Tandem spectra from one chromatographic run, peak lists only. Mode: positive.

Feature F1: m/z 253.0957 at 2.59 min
209.106 439
210.106 32
235.058 999
236.041 110

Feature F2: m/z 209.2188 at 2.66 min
125.085 48
136.114 29
139.053 71
140.084 34
149.068 169
150.996 35
154.022 149
159.116 28
161.085 43
163.084 77
165.024 180
166.054 53
167.053 58
176.068 130
184.958 28
188.929 71
189.991 45
191.087 999
191.935 193
192.145 237
193.021 35

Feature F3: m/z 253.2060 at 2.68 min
209.103 440
210.128 36
235.035 999
236.049 114

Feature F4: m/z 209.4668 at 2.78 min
137.116 54
149.018 118
152.115 42
153.084 75
159.022 41
162.116 25
163.028 121
163.203 67
164.911 95
167.074 143
173.115 34
176.137 197
178.053 41
179.989 27
189.969 170
191.073 999
191.915 23
193.208 30

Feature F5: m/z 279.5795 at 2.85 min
120.028 75
123.052 28
138.073 37
147.084 22
148.060 54
149.993 42
153.058 88
154.014 72
167.043 40
167.975 31
175.178 23
176.131 32
180.027 999
182.080 151
184.059 21
192.044 30
201.017 58
206.006 29
209.945 41
217.104 39
218.990 190
219.943 22
230.043 28
233.988 23
235.078 31
243.023 42
245.237 37
248.024 34
249.063 171
249.931 21
252.125 65
260.029 47
260.960 52
261.198 22
262.075 69
269.929 29

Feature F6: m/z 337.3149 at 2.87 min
115.044 43
143.038 226
175.022 26
188.992 620
190.067 125
191.192 29
193.098 31
203.026 56
204.178 29
205.077 999
206.078 108
221.065 208
222.047 52
223.284 21
231.078 261
241.077 54
249.062 249
250.000 68
250.940 27
256.240 28
267.038 869
268.018 70
279.101 36
280.000 29
289.980 38
301.048 29
313.057 67
319.044 76
321.192 58
322.137 30
325.803 41

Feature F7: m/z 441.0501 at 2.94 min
148.907 30
279.972 41
280.990 37
306.970 70
307.945 30
327.087 38
339.030 91
340.019 32
341.993 327
342.358 62
342.982 191
343.326 75
343.666 46
344.018 42
344.244 28
345.228 37
352.023 74
353.078 36
353.703 28
365.009 121
366.097 27
381.994 227
383.003 161
383.749 33
384.080 60
395.123 32
396.042 999
397.034 654
398.081 140
399.071 84
407.985 84
421.056 83
422.075 151
423.065 417
424.078 89
425.060 35

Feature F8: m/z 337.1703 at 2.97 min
115.051 26
143.050 267
176.022 21
188.988 724
190.017 78
193.082 31
203.063 24
205.112 999
206.030 153
221.099 124
225.109 25
231.096 281
231.990 25
249.010 223
250.012 26
267.008 789
268.013 65
276.137 26
279.992 21
291.167 52
300.210 29
301.043 27
303.237 53
308.148 24
313.041 28
314.181 21
318.039 81
318.954 84
319.162 52
319.988 40
321.122 24
333.057 32
334.818 24

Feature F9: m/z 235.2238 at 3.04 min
131.052 32
135.107 36
135.873 42
146.121 25
147.104 58
156.991 31
157.811 42
157.986 65
159.095 99
161.145 50
163.107 195
165.053 289
175.093 152
176.102 82
176.959 31
178.022 28
179.106 39
180.108 25
188.015 35
189.104 273
189.903 134
191.116 854
192.153 30
193.040 265
193.907 40
199.076 53
207.079 999
208.125 57
210.887 23
216.074 79
217.053 410
218.012 150
218.212 50
220.012 534
221.085 93
227.775 40

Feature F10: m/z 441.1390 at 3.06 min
206.979 101
305.959 38
307.043 59
337.928 43
339.023 86
341.961 359
342.272 58
342.858 118
343.141 54
343.714 31
343.923 54
344.851 52
345.282 56
346.163 35
350.959 42
351.954 67
352.850 42
364.997 59
374.456 41
378.991 83
382.001 245
382.710 56
382.976 214
384.999 47
395.043 42
396.047 999
397.033 476
397.992 129
407.974 130
410.138 30
417.989 31
421.144 52
422.094 125
423.073 378
424.007 94
425.082 92

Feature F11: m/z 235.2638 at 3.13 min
107.022 30
131.150 31
135.128 85
135.973 40
136.991 28
148.095 23
149.073 32
158.017 81
158.974 85
160.071 137
163.105 184
165.086 294
168.959 28
173.043 43
175.069 50
175.983 77
177.006 43
179.928 26
188.172 46
189.027 319
189.944 209
191.063 999
192.098 109
193.026 355
193.941 66
198.051 36
207.062 754
207.975 65
216.068 111
217.067 577
218.144 89
219.048 48
219.991 474
220.132 119
221.059 103

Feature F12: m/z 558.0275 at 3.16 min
412.071 25
425.189 56
443.022 22
452.112 43
453.077 21
457.062 89
464.725 25
467.115 24
469.077 28
470.069 999
471.046 350
472.093 63
482.128 73
482.966 23
492.835 21
494.890 96
496.070 160
496.973 29
498.912 21
505.210 24
511.868 27
512.929 38
514.015 321
515.052 203
516.058 70
522.676 27
522.944 30
529.722 20
530.893 23
538.389 21
538.978 66
539.998 218
540.991 94
541.186 24
548.861 25

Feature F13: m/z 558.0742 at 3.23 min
357.051 28
412.128 39
425.125 81
443.068 34
452.078 46
457.073 49
462.008 43
465.966 30
467.986 44
468.970 61
470.053 999
471.056 522
472.004 46
478.053 32
482.052 168
483.019 85
485.967 40
494.134 28
494.963 125
496.022 126
497.014 106
500.075 37
514.043 474
515.038 310
516.055 52
516.726 45
522.026 37
522.919 30
523.973 41
535.289 67
538.569 36
539.019 72
540.045 268
541.025 102
542.093 32
548.402 29

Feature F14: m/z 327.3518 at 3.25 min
133.109 999
133.971 67
135.087 29
145.006 21
150.045 32
177.052 270
178.154 25
189.139 32
194.973 49
199.116 31
215.959 22
221.006 50
221.988 43
236.004 21
239.093 170
241.952 34
245.076 33
248.928 29
263.084 23
266.013 54
267.007 26
281.022 40
283.081 174
284.112 63
285.009 57
296.134 21
296.987 24
300.928 46
304.739 30
308.041 93
309.121 123
310.090 54

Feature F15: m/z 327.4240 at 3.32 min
133.077 999
149.053 140
149.983 189
151.072 122
177.060 525
181.053 193
183.155 181
191.039 193
191.928 183
195.081 243
197.013 124
221.114 361
224.998 140
236.062 358
239.104 297
243.116 243
246.960 151
249.154 164
264.901 144
266.048 158
267.086 255
269.080 163
271.181 126
282.276 128
283.057 174
285.008 255
290.036 259
294.116 306
295.053 231
297.010 136
308.069 866
309.004 157
309.882 140
310.115 584
310.979 279
320.397 297

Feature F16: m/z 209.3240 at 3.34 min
139.108 172
149.053 29
150.171 49
152.897 94
160.076 163
163.113 76
165.112 167
167.146 89
177.177 61
178.867 35
189.998 61
191.072 999
191.802 62
192.184 25

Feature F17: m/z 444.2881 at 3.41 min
160.955 52
165.134 32
190.927 42
194.224 62
199.015 35
208.949 51
237.136 37
239.022 32
310.205 82
325.140 38
362.119 48
369.057 31
379.032 31
379.967 53
380.943 49
382.018 70
382.987 49
385.057 57
396.167 34
398.245 46
399.036 34
400.025 38
401.068 76
408.254 64
409.095 41
417.279 67
423.065 50
424.099 49
425.138 140
426.251 999
427.258 283
428.015 43
428.257 97
428.877 44
429.259 122
442.229 60

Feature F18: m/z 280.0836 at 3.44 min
120.085 29
123.096 56
125.107 52
131.116 30
137.109 34
148.102 26
149.998 24
151.170 47
152.115 24
153.037 103
176.011 23
178.010 41
180.051 999
180.944 29
182.075 132
184.018 35
201.109 50
214.031 25
219.040 91
220.087 102
221.080 47
222.959 25
230.093 62
232.023 23
238.256 26
243.059 40
244.000 23
248.079 26
248.988 63
249.152 42
250.019 27
252.159 52
260.109 39
261.099 76
262.052 125
263.159 38

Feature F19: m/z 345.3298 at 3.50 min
169.052 204
170.044 25
313.071 999
314.067 191
327.093 64
328.104 33

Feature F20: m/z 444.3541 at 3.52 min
148.960 124
209.045 120
211.148 161
236.067 122
246.044 126
247.242 106
253.989 108
310.047 251
311.052 130
312.119 128
313.162 217
325.147 140
332.022 109
334.241 107
339.057 131
340.834 119
371.053 182
373.399 110
382.049 176
383.031 423
384.038 149
395.960 128
397.069 134
398.996 203
401.033 134
411.082 155
412.023 250
422.878 184
424.020 232
425.011 370
425.236 116
426.273 999
426.914 117
427.257 460
428.260 648
428.941 242

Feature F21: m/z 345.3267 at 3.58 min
169.066 132
313.081 999
314.049 165
327.084 70

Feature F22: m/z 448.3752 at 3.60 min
144.991 67
163.166 63
197.123 147
213.117 61
239.176 92
250.865 73
251.125 70
253.205 65
285.133 114
293.022 78
310.151 82
323.251 85
325.084 64
329.171 108
333.178 63
343.960 84
364.240 102
368.888 114
373.210 80
385.873 68
388.005 61
401.811 61
404.040 128
411.836 102
413.190 113
413.651 114
428.995 70
429.205 131
430.281 999
430.926 105
431.221 188
431.982 135
432.236 93
437.491 96
445.741 76
446.300 444

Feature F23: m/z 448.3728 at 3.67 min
131.097 155
170.022 128
199.209 213
211.969 128
218.971 211
224.005 122
233.072 116
251.107 138
254.043 194
324.992 149
335.039 137
356.835 140
371.366 213
384.008 126
385.090 230
386.006 131
387.099 510
390.072 255
394.431 131
395.188 202
401.089 135
402.928 161
411.128 217
412.903 204
417.108 195
417.991 160
419.082 126
419.901 148
422.242 155
423.789 144
428.023 273
429.078 771
430.283 695
431.117 999
432.080 292
440.420 237

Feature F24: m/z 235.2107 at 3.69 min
104.983 42
118.022 46
121.017 55
131.108 274
135.147 94
145.147 53
147.171 50
149.087 95
151.130 39
157.952 111
159.097 140
163.145 99
164.146 37
165.063 371
173.000 153
173.224 68
173.991 45
174.181 43
175.063 119
176.096 110
189.046 457
190.005 313
191.062 913
192.112 125
193.123 272
194.028 84
199.028 33
203.950 102
207.056 999
208.083 216
209.180 58
216.120 80
217.050 675
218.064 134
220.057 599
221.104 144

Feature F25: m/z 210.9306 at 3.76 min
121.119 115
125.095 72
138.081 28
139.089 168
155.139 176
163.147 135
164.987 33
166.195 33
167.084 346
167.928 39
173.022 152
179.116 49
181.174 123
183.146 290
184.209 88
190.815 125
191.108 999
192.104 49
193.140 238
194.143 164
195.241 97

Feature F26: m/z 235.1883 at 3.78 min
131.015 38
132.066 49
135.175 42
135.897 80
145.149 49
153.834 37
158.074 56
159.027 108
163.055 205
165.073 331
166.030 52
173.103 136
175.084 104
176.044 115
187.116 128
189.089 357
189.895 137
190.220 66
191.079 999
192.075 86
193.071 408
194.011 50
195.990 46
203.142 41
206.045 114
207.046 844
207.964 46
211.839 151
215.135 59
216.021 77
217.058 458
218.017 125
219.064 43
219.998 526
221.008 57
221.150 49

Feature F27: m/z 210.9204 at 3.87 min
111.086 31
124.897 22
137.147 21
138.098 33
139.026 82
161.046 47
163.125 100
164.053 45
164.896 32
167.024 92
167.142 27
170.115 27
177.147 41
179.147 96
181.084 39
182.147 31
183.198 116
191.096 999
191.958 82
193.068 54
194.081 61

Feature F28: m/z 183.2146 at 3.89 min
106.973 94
123.111 184
125.023 180
135.178 85
135.989 41
136.179 264
139.147 84
142.075 999
142.990 103
149.897 111
150.171 303
151.099 230
154.043 356
162.807 139
163.091 822
163.957 44
164.990 129
168.051 44

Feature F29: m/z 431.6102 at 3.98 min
133.100 22
222.003 31
224.994 29
239.902 20
260.010 32
287.197 23
299.953 32
309.099 33
310.069 82
311.100 22
320.055 20
321.075 43
327.100 26
333.122 27
334.118 23
368.979 36
372.103 38
384.078 39
386.845 28
387.106 21
387.957 40
389.066 26
397.058 21
398.261 48
399.277 30
402.130 32
403.278 29
408.219 26
412.015 59
412.262 96
413.140 103
414.000 21
414.211 33
415.215 999
416.172 155
423.154 33

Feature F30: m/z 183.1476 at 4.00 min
107.145 76
112.075 148
119.115 80
121.058 164
122.053 252
123.087 110
128.111 278
135.110 999
137.053 133
139.147 91
141.933 538
142.075 242
149.033 114
153.084 214
154.152 150
159.959 134
163.113 694
164.078 172
165.112 70
167.022 65

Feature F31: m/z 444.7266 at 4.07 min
150.163 93
191.933 61
207.095 65
211.108 84
220.115 59
222.132 323
233.965 57
260.142 95
276.245 75
279.170 80
309.899 58
310.127 72
331.269 208
344.258 112
353.929 61
358.203 107
369.105 69
371.072 74
372.307 93
373.394 153
386.278 73
386.999 63
399.055 115
400.260 128
401.231 236
409.193 61
410.445 78
411.100 65
412.255 103
415.161 59
416.348 105
425.131 271
426.267 910
427.244 396
428.281 999
429.303 957

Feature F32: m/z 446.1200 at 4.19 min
150.122 30
183.178 26
206.150 35
222.182 999
223.116 143
232.123 24
234.901 37
302.120 39
310.089 28
311.982 28
313.992 29
345.241 27
371.082 29
374.129 30
385.138 42
397.133 32
401.013 78
401.267 31
401.427 31
402.132 26
409.124 33
409.972 31
410.213 57
411.184 53
414.253 51
415.124 41
417.090 60
426.241 167
427.046 75
427.281 56
428.297 274
429.271 220
429.992 47
430.156 42
430.325 34
444.242 272

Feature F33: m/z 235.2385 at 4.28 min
116.940 72
131.159 104
134.991 59
135.993 52
149.078 98
157.990 48
160.166 73
160.995 52
161.991 70
163.113 228
165.047 306
171.059 112
173.103 208
175.069 277
175.946 102
176.130 76
177.082 104
179.158 57
186.959 46
189.082 362
189.962 250
190.219 295
191.062 999
192.038 153
193.022 525
193.977 67
205.002 64
205.990 87
207.086 941
208.990 88
216.021 76
217.135 924
218.076 298
218.858 54
220.038 591
220.829 44

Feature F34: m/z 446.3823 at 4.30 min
149.007 75
193.126 88
222.195 474
254.096 135
255.064 74
312.152 100
317.806 74
346.204 79
362.893 94
373.157 77
382.109 79
383.080 174
386.097 153
398.129 72
399.001 131
401.166 145
402.076 138
403.127 163
404.040 90
410.265 193
410.969 84
411.221 187
412.254 96
413.490 97
413.839 86
414.272 69
416.234 232
417.314 106
424.163 88
425.998 103
427.246 543
428.208 948
428.430 159
428.675 70
429.249 999
430.199 695

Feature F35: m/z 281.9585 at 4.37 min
105.088 140
107.131 284
119.113 129
120.102 30
121.093 95
124.149 38
133.143 109
134.136 38
147.106 351
148.002 63
149.112 79
153.096 115
161.127 118
163.099 144
168.100 33
170.069 40
175.141 91
179.191 31
180.059 999
181.034 93
182.066 57
188.029 28
203.171 96
215.116 28
219.064 66
224.084 37
230.037 29
236.198 30
245.182 56
249.063 39
253.066 39
254.975 40
262.144 92
263.141 80
264.196 961
265.193 309

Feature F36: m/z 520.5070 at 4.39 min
249.047 52
345.959 31
385.395 37
403.084 30
405.935 31
407.005 33
419.179 34
429.071 44
434.012 45
438.210 45
439.128 30
444.996 31
447.079 30
449.142 31
457.041 74
457.960 58
460.033 38
462.072 30
462.980 35
473.001 35
475.191 34
476.128 45
477.031 71
483.809 48
486.071 71
487.059 41
489.084 67
493.292 33
493.965 31
497.428 47
498.796 40
501.102 291
502.138 190
503.198 999
504.219 339
505.196 34

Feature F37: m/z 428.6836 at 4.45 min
119.022 38
123.148 35
127.136 48
135.961 33
155.071 43
157.148 57
159.144 34
169.082 39
173.040 33
178.182 93
181.077 32
193.069 42
202.199 32
206.166 74
207.178 31
215.096 35
223.051 44
224.149 35
235.187 37
249.083 34
250.194 107
267.141 45
313.272 35
340.168 52
341.134 61
349.022 33
384.195 42
392.187 84
398.226 37
410.263 340
411.232 99
411.467 34
412.289 226
413.241 999
414.258 112
426.299 78

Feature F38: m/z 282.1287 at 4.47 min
107.053 178
119.058 281
121.110 261
125.114 303
130.062 412
132.130 271
147.059 340
156.177 179
161.126 240
167.059 291
177.115 253
180.083 797
181.048 872
182.023 310
191.225 322
194.900 319
198.053 190
219.053 233
236.242 161
238.070 386
239.195 426
245.022 174
246.958 344
247.233 648
248.074 312
249.154 799
251.111 532
252.116 164
254.927 245
260.834 209
262.008 255
263.019 290
263.237 176
264.210 999
265.281 811
266.069 693

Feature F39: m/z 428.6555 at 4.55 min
150.144 23
155.061 21
183.109 31
196.125 25
203.178 29
211.147 36
249.114 31
251.149 29
252.181 22
256.084 31
267.156 43
276.184 24
295.074 23
327.149 28
338.834 22
365.171 22
369.275 20
386.309 31
387.985 36
390.241 27
394.264 60
396.189 48
398.192 43
401.428 23
408.258 34
409.209 102
410.224 372
411.282 80
412.254 999
413.255 351
414.247 85
426.229 21

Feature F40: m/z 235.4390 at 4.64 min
119.156 29
121.124 59
123.096 54
136.991 38
145.178 29
147.136 23
149.114 39
159.167 73
163.132 67
165.054 56
173.086 20
175.154 130
175.992 27
177.059 57
178.897 23
179.156 24
187.069 32
189.083 199
189.909 40
190.125 38
191.053 999
192.053 58
193.045 148
199.175 40
205.090 28
207.059 176
210.928 21
216.049 68
217.103 360
218.104 34
219.151 29
220.036 140
220.984 28

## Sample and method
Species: Fungi
Acquired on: amaZon X
Preparation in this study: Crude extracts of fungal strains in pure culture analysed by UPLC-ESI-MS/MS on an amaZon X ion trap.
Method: UPLC-ESI-MS/MS, amaZon X
Material: crude extract of pure fungal culture
Setting: root endosphere isolate
Study: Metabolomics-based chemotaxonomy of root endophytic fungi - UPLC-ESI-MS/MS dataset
